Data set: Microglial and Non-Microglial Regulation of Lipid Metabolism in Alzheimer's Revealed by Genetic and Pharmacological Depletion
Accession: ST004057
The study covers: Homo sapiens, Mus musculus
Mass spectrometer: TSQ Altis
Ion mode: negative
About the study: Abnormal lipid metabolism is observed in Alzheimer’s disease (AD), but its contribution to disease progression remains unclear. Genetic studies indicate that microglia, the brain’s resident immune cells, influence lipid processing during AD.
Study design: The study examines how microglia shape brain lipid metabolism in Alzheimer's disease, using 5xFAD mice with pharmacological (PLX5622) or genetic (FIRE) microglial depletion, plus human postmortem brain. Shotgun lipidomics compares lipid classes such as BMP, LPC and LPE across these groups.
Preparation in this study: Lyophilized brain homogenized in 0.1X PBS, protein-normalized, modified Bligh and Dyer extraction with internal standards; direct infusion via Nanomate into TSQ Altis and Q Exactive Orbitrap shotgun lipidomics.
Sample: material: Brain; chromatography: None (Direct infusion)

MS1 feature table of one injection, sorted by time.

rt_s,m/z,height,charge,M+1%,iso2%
2,803.2,1.6e4,-,-,-
2,785.2,1.5e4,-,-,-
4,743.5,1.3e4,-,-,-
4,601.8,8.5e3,-,-,-
4,850.9,8.3e3,-,-,-
6,716.0,1.8e4,-,-,-
6,876.0,1.7e4,-,-,-
6,963.5,8.5e3,-,-,-
7,657.4,1.9e4,-,-,-
7,908.9,1.9e4,-,-,-
7,924.7,1.8e4,1,44,-
7,635.1,1.8e4,-,-,-
7,733.7,1.7e4,-,-,-
7,680.5,1.5e4,-,-,-
7,893.4,1.4e4,-,-,-
7,955.5,1.2e4,-,-,-
7,977.6,8.4e3,-,-,-
8,612.9,1.8e4,-,-,-
8,661.6,1.6e4,-,-,-
8,622.3,1.6e4,-,-,-
8,610.2,1.6e4,-,-,-
8,892.1,1.5e4,-,-,-
8,956.7,1.5e4,-,-,-
8,638.6,1.1e4,-,-,-
9,938.0,1.9e4,-,-,-
9,699.8,1.8e4,-,-,-
9,875.1,1.6e4,-,-,-
9,614.0,1.4e4,-,-,-
9,936.9,1.4e4,-,-,-
9,616.9,1.3e4,-,-,-
9,605.8,9.0e3,-,-,-
10,641.6,1.9e4,-,-,-
10,721.8,1.8e4,-,-,-
10,781.3,1.8e4,-,-,-
10,656.4,1.7e4,-,-,-
11,990.6,1.9e4,-,-,-
11,614.4,1.8e4,-,-,-
11,657.0,1.6e4,-,-,-
11,612.0,1.2e4,-,-,-
11,617.8,1.1e4,-,-,-
12,604.9,1.8e4,-,-,-
12,639.1,1.7e4,-,-,-
12,851.3,1.7e4,-,-,-
12,635.5,1.6e4,-,-,-
13,632.2,1.9e4,-,-,-
13,648.4,1.8e4,-,-,-
13,654.4,1.6e4,-,-,-
13,713.8,1.1e4,-,-,-
14,849.1,1.8e4,-,-,-
14,652.2,1.6e4,-,-,-
14,847.5,1.5e4,-,-,-
14,659.7,1.7e4,-,-,-
14,785.6,1.6e4,-,-,-
14,977.6,1.4e4,-,-,-
15,960.0,1.6e4,-,-,-
15,891.9,1.4e4,-,-,-
16,998.4,1.9e4,1,100,-
16,608.7,1.9e4,-,-,-
16,926.4,1.6e4,-,-,-
16,704.6,1.6e4,-,-,-
17,616.4,1.7e4,-,-,-
17,975.8,1.0e4,-,-,-
18,997.3,1.8e4,-,-,-
18,924.7,1.8e4,-,-,-
18,615.0,1.7e4,-,-,-
18,650.4,1.5e4,-,-,-
18,646.1,1.9e4,-,-,-
18,947.3,1.7e4,-,-,-
18,910.1,1.7e4,-,-,-
18,803.7,1.5e4,-,-,-
18,979.6,1.3e4,-,-,-
19,978.2,1.6e4,-,-,-
21,865.9,1.8e4,-,-,-
21,660.2,1.7e4,-,-,-
22,958.4,1.8e4,-,-,-
22,980.4,1.6e4,-,-,-
22,977.4,1.5e4,-,-,-
22,828.5,1.4e4,-,-,-
22,632.7,1.8e4,-,-,-
22,707.4,1.7e4,-,-,-
22,662.9,1.3e4,-,-,-
23,967.6,1.8e4,-,-,-
23,869.7,1.5e4,-,-,-
23,926.0,1.4e4,-,-,-
24,938.3,1.8e4,-,-,-
24,698.7,1.7e4,-,-,-
24,851.8,1.5e4,-,-,-
25,926.4,1.9e4,-,-,-
25,652.4,1.8e4,-,-,-
25,956.1,1.5e4,-,-,-
25,702.1,1.5e4,-,-,-
25,612.8,1.5e4,-,-,-
25,923.8,1.1e4,-,-,-
25,953.3,9.2e3,-,-,-
26,987.6,1.9e4,-,-,-
26,934.9,1.6e4,-,-,-
26,695.8,1.8e4,-,-,-
26,958.1,1.8e4,-,-,-
26,659.9,1.4e4,-,-,-
26,882.9,1.3e4,-,-,-
